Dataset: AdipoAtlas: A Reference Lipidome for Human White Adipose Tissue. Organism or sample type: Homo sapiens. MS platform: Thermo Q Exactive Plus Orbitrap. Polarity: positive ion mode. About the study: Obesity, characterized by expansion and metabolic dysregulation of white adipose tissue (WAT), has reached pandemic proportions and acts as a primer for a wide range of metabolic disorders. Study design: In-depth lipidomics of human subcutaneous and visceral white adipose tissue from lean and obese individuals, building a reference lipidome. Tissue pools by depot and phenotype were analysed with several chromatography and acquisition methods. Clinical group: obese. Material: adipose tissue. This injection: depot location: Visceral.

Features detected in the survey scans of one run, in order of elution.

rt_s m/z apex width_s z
383 184.073 5.6e5 3 -
384 159.067 4.9e5 4 -
384 161.082 2.4e6 2 -
384 175.098 1.3e6 2 1
384 152.082 1.1e6 4 -
384 177.114 8.5e5 5 -
384 786.568 7.1e5 4 2
384 188.093 5.8e5 5 -
384 173.082 5.8e5 2 -
384 177.077 5.7e5 4 -
384 166.098 5.7e5 6 -
384 176.093 5.4e5 6 -
384 156.077 5.0e5 5 -
386 157.975 2.7e6 6 -
386 159.970 1.0e6 6 -
386 175.985 6.7e5 3 -
386 211.012 6.3e5 6 -
387 809.083 2.0e6 5 1
387 740.559 1.3e6 5 1
387 412.777 8.6e5 4 2
387 797.084 7.6e5 3 2
387 754.538 6.3e5 5 1
387 199.999 5.2e5 13 -
387 890.585 3.3e6 3 1
387 772.585 2.9e6 4 -
387 822.540 2.6e6 3 1
387 181.028 2.1e6 4 1
387 814.632 2.0e6 3 1
387 794.566 1.7e6 2 -
387 888.569 1.6e6 3 1
387 798.541 1.6e6 4 -
387 780.531 1.5e6 5 1
387 808.076 1.3e6 5 -
387 826.574 1.2e6 2 1
387 778.536 9.9e5 2 1
387 184.073 8.3e5 3 -
387 738.541 7.8e5 3 1
387 864.570 7.5e5 2 1
387 800.616 7.1e5 3 1
387 862.554 6.6e5 2 -
387 165.051 6.4e5 11 -
387 906.559 5.2e5 2 1
389 179.093 1.6e6 3 -
389 188.093 7.3e5 5 -
389 716.558 3.6e6 2 1
389 158.027 3.6e6 2 -
389 718.575 2.3e6 2 1
389 774.601 2.1e6 2 -
389 151.098 1.9e6 5 -
389 795.573 1.8e6 4 2
389 796.525 1.7e6 2 1
389 773.588 1.5e6 2 -
389 772.622 1.1e6 2 -
389 795.068 1.0e6 2 -
389 771.573 7.9e5 2 -
389 785.085 7.8e5 2 1
389 799.544 7.0e5 2 -
389 770.570 7.0e5 4 -
389 784.077 6.6e5 2 -
389 782.061 5.7e5 2 -
389 783.068 5.6e5 2 -
390 399.770 5.9e5 2 -
391 173.082 5.7e5 3 -
392 186.995 2.9e6 3 -
392 268.998 2.0e6 3 -
392 742.574 3.1e6 2 1
392 772.585 3.0e6 3 1
392 862.554 2.5e6 2 1
392 716.558 2.5e6 2 1
392 806.567 2.3e6 2 1
392 864.570 2.1e6 2 1
392 782.060 2.1e6 2 1
392 774.602 1.9e6 5 -
392 778.535 1.9e6 4 1
392 740.557 1.8e6 2 1
392 770.568 1.7e6 6 2
392 792.588 1.2e6 4 1
392 794.565 1.2e6 2 -
392 795.572 1.1e6 2 2
392 398.762 1.1e6 6 -
392 781.051 1.1e6 2 -
392 824.556 9.2e5 3 1
392 794.605 9.2e5 5 1
392 399.770 8.8e5 5 -
392 738.540 6.9e5 2 -
392 770.061 6.4e5 5 -
392 180.978 5.6e5 5 -
392 764.556 5.3e5 2 -
392 189.640 5.2e5 6 -
392 795.067 5.2e5 3 -
393 175.985 6.0e5 7 -
393 779.581 5.4e5 5 -
393 768.089 5.4e5 6 1
394 759.609 5.0e5 6 -
394 151.098 2.5e6 2 -
394 216.085 2.2e6 12 -
394 175.098 1.4e6 2 -
394 202.109 9.2e5 3 -
394 156.077 6.7e5 2 -
394 164.101 5.5e5 6 -
395 184.073 2.3e6 6 -
395 779.079 6.8e5 6 -
395 774.587 5.5e5 3 -
395 774.564 4.9e5 7 2
396 763.604 3.4e6 4 1
396 744.554 2.4e6 5 1
396 768.588 2.3e6 5 1
396 766.571 2.2e6 4 1
396 690.543 1.6e6 4 1
396 774.638 1.6e6 5 1
396 768.551 1.6e6 5 1
396 791.568 1.3e6 4 1
396 770.509 8.5e5 6 1
396 857.598 6.1e5 7 1
396 752.520 9.4e5 4 1
396 518.819 5.7e5 8 -
397 748.585 3.0e6 4 1
397 186.995 2.7e6 3 -
397 268.998 2.4e6 5 -
397 769.052 9.2e5 3 -
397 211.012 9.0e5 7 -
397 758.062 6.4e5 4 -
397 732.588 5.6e5 6 -
397 759.069 5.1e5 4 -
397 836.538 4.9e5 5 1
398 772.525 1.2e6 3 1
398 718.539 1.1e6 5 1
398 284.972 8.1e5 6 -
398 202.969 5.8e5 5 -
398 161.082 2.4e6 3 -
398 151.098 1.7e6 4 -
398 175.098 1.3e6 3 -
398 200.093 5.8e5 6 -
399 181.028 3.6e6 4 -
399 704.522 3.5e6 2 1
399 186.995 3.3e6 2 -
399 200.997 3.3e6 3 -
399 748.621 1.4e6 2 1
399 742.535 1.4e6 4 1
399 838.555 9.0e5 6 1
399 734.604 7.5e5 5 1
400 216.086 1.9e6 4 -
400 175.985 8.1e5 10 -
400 158.154 4.9e5 7 -
401 728.520 3.3e6 2 1
401 708.544 2.1e6 2 1
401 743.576 9.1e5 5 -
401 772.525 7.8e5 2 -
401 740.556 5.1e5 2 -
402 184.073 7.6e5 2 -
404 151.098 3.0e6 5 -
404 177.114 1.0e6 5 -
404 167.093 9.8e5 7 -
404 808.583 8.5e5 3 -
404 810.599 6.5e5 3 -
404 177.077 6.1e5 9 -
404 166.098 5.9e5 9 -
404 692.522 5.7e5 4 -
404 200.093 5.5e5 6 -
404 774.564 5.1e5 4 -
404 253.128 3.6e6 5 -
404 270.155 3.0e6 5 -
404 268.998 2.1e6 2 -
404 297.092 1.9e6 3 1
404 692.559 1.8e6 2 1
404 678.507 1.7e6 3 1
404 222.005 1.3e6 3 -
404 518.317 1.1e6 5 1
404 167.129 1.1e6 5 1
404 496.304 8.1e5 3 -
404 158.092 6.8e5 9 -
404 280.954 6.5e5 10 -
404 344.985 6.3e5 6 -
404 194.140 6.1e5 3 -
404 200.005 5.6e5 5 -
404 155.129 5.4e5 3 -
406 732.554 3.3e6 3 1
406 157.975 3.2e6 10 1
406 753.613 2.7e6 3 -
406 180.978 1.9e6 3 -
406 165.051 1.5e6 3 -
406 158.013 1.5e6 6 -
406 262.982 1.4e6 3 -
406 297.092 1.2e6 3 -
406 199.039 1.2e6 3 -
406 211.012 1.0e6 3 -
406 692.559 8.7e5 3 1
406 280.954 8.1e5 3 -
406 757.555 7.9e5 3 -
406 754.536 7.0e5 3 -
406 158.973 6.5e5 10 -
406 728.520 6.3e5 3 -
406 156.042 6.2e5 4 -
406 718.575 5.4e5 3 1
407 268.998 2.9e6 3 -
407 744.590 7.6e5 3 1
407 742.573 7.0e5 3 -
407 775.595 6.8e5 3 1
407 284.972 6.6e5 2 -
407 351.002 5.2e5 4 -
407 720.554 5.0e5 3 -
408 761.589 3.3e6 3 1
408 151.098 3.2e6 3 -
408 153.114 2.8e6 4 -
408 782.568 1.9e6 3 1
408 786.601 1.8e6 3 1
408 756.552 1.7e6 3 -
408 780.551 1.5e6 3 1
408 222.005 1.3e6 3 -
408 192.124 1.2e6 3 1
408 167.093 1.0e6 3 -
408 199.999 9.3e5 3 -
408 518.317 8.1e5 3 2
408 788.617 7.6e5 4 1
408 784.586 6.7e5 3 1
408 344.985 6.7e5 5 -
408 746.606 6.2e5 3 1
408 169.108 6.1e5 4 -
408 155.129 5.9e5 3 -
408 200.093 5.6e5 3 -
408 179.129 5.6e5 3 -
408 206.140 5.3e5 2 -
408 180.124 5.1e5 4 -
409 223.064 6.6e5 11 -
410 216.086 2.3e6 3 -
410 200.093 4.9e5 2 -
411 186.995 2.2e6 2 -
411 268.998 1.6e6 2 -
411 262.982 9.7e5 2 -
411 756.552 5.1e5 4 -
412 760.585 2.8e6 6 1
412 758.569 2.5e6 6 1
412 734.570 2.0e6 6 1
412 753.613 9.4e5 6 1
412 732.554 9.1e5 6 1
412 782.568 7.8e5 7 1
412 706.538 5.8e5 4 1
412 780.551 5.1e5 6 1
412 151.098 3.4e6 7 -
412 161.082 3.0e6 7 1
412 175.098 1.7e6 7 -
412 177.114 1.2e6 4 1
412 188.093 8.8e5 4 1
412 204.125 7.4e5 7 -
412 156.077 6.6e5 7 -
412 216.124 5.4e5 4 -
412 191.093 5.0e5 3 -
413 202.109 1.1e6 7 1
413 165.077 2.6e6 7 1
413 179.093 2.2e6 7 -
413 152.082 1.5e6 7 1
413 200.093 8.7e5 3 1
413 177.077 8.2e5 5 1
413 189.114 7.1e5 8 1
413 173.082 7.0e5 7 -
413 166.098 6.6e5 5 -
413 159.067 5.3e5 7 -
413 160.074 5.3e5 8 -
414 210.058 9.7e5 82 -
414 268.999 2.8e6 3 -
414 180.979 2.2e6 2 -
414 262.982 1.7e6 3 -
414 222.005 1.6e6 3 -
414 518.318 1.4e6 3 2
414 786.601 1.0e6 6 -
414 280.954 9.1e5 3 -
414 344.985 7.0e5 3 -
414 183.062 6.1e5 4 -
414 496.304 5.3e5 3 -
416 200.093 5.2e5 2 -
417 206.140 6.1e5 7 -
419 186.996 3.7e6 2 -
419 157.975 3.4e6 2 -
419 268.999 2.8e6 2 -
419 180.979 1.9e6 2 -
419 165.051 1.7e6 5 -
419 158.013 1.5e6 2 -
419 222.005 1.4e6 2 -
419 159.970 1.2e6 2 -
419 199.039 1.2e6 5 -
419 199.999 1.0e6 2 -
419 211.013 9.6e5 2 -
419 175.985 8.1e5 2 -
419 280.954 7.2e5 2 -
419 184.145 5.6e5 2 -
419 344.985 5.1e5 2 -
419 151.098 2.9e6 3 -
420 161.082 2.3e6 3 -
420 202.109 1.0e6 3 -
420 200.093 6.7e5 2 -
421 268.999 2.8e6 2 -
421 262.982 1.5e6 2 -
421 280.954 8.5e5 2 -
421 786.601 5.9e5 3 -
422 223.064 7.6e5 5 -
422 173.082 6.3e5 2 -
423 161.082 2.9e6 5 -
423 175.098 1.6e6 5 -
423 152.082 1.4e6 5 -
423 202.109 1.1e6 5 -
423 200.093 7.0e5 5 1
424 165.114 2.1e6 8 1
424 176.093 1.1e6 8 -
424 204.125 8.3e5 5 -
424 206.104 5.1e5 11 -
424 268.999 3.7e6 4 -
424 344.985 5.7e5 13 -
425 177.114 1.2e6 5 -
425 193.109 5.8e5 5 -
425 160.074 5.5e5 4 -
425 165.077 2.6e6 5 -
425 164.921 1.2e6 4 -
425 284.973 1.2e6 7 -
425 154.098 9.7e5 8 -
425 177.077 8.3e5 5 -
425 202.969 7.9e5 14 -
425 351.002 6.4e5 15 -
425 185.959 5.9e5 15 -
425 164.093 5.8e5 5 -
425 180.895 5.3e5 5 -
426 202.975 1.1e6 14 -
426 166.084 7.5e5 5 -
426 284.978 5.7e5 10 -
428 200.093 7.0e5 2 1
429 180.979 1.7e6 2 -
429 165.051 1.6e6 2 -
429 540.331 1.5e6 2 2
429 518.318 1.0e6 2 2
429 184.145 5.7e5 2 -
429 158.973 6.5e5 7 -
430 161.082 2.9e6 2 -
430 165.077 2.7e6 2 -
430 179.093 2.0e6 2 1
430 177.077 7.9e5 4 -
430 200.093 7.4e5 2 -
430 173.082 6.6e5 4 -
430 223.064 6.3e5 2 -
430 160.074 6.2e5 6 -
430 162.090 4.9e5 8 -
432 157.975 3.2e6 2 -
432 297.155 2.7e6 3 1
432 341.119 2.2e6 4 1
432 180.979 1.9e6 2 -
432 165.051 1.7e6 3 1
432 158.013 1.6e6 2 -
432 167.129 1.3e6 5 -
432 159.970 1.3e6 2 -
432 222.005 1.3e6 3 -
432 262.982 1.2e6 2 -
432 518.318 1.1e6 3 2
432 199.999 1.1e6 3 -
432 199.039 1.1e6 3 -
432 211.013 9.3e5 3 -
432 342.212 8.8e5 4 -
432 158.093 8.2e5 6 -
432 175.985 8.1e5 3 -
432 194.140 7.5e5 5 -
432 760.586 7.5e5 3 1
432 758.570 7.3e5 3 1
432 180.125 7.0e5 5 -
432 335.110 6.9e5 5 -
432 184.145 6.1e5 2 -
432 158.973 6.0e5 3 -
432 158.154 5.9e5 3 -
432 170.129 5.6e5 3 -
432 165.114 2.2e6 5 -
432 178.109 1.7e6 5 -
432 192.124 1.6e6 5 1
432 169.109 8.8e5 5 -
432 181.108 7.7e5 8 -
432 179.129 7.5e5 5 -
432 217.120 7.2e5 5 1
432 155.129 6.8e5 5 -
432 206.140 6.7e5 5 1
432 152.118 6.5e5 5 -
432 183.088 5.5e5 6 -
432 231.135 5.4e5 5 -
432 219.135 5.3e5 5 -
433 179.093 2.5e6 3 -
433 175.098 1.9e6 3 1
433 152.082 1.6e6 3 1
433 190.109 1.4e6 8 -
433 167.093 1.3e6 8 1
433 202.109 1.2e6 3 -
433 188.093 8.9e5 3 -
433 177.077 8.5e5 3 -
433 189.114 7.7e5 3 -
433 166.098 7.2e5 3 -
433 153.077 5.9e5 6 -
433 163.062 5.1e5 7 -
433 165.077 3.2e6 3 -
433 164.101 8.6e5 3 -
433 200.093 8.3e5 3 -
433 223.064 7.5e5 2 -
433 173.082 7.1e5 3 -
433 159.067 5.3e5 3 1
434 268.999 2.6e6 7 -
434 540.331 1.6e6 4 2
434 222.005 1.5e6 2 -
434 262.982 1.1e6 4 -
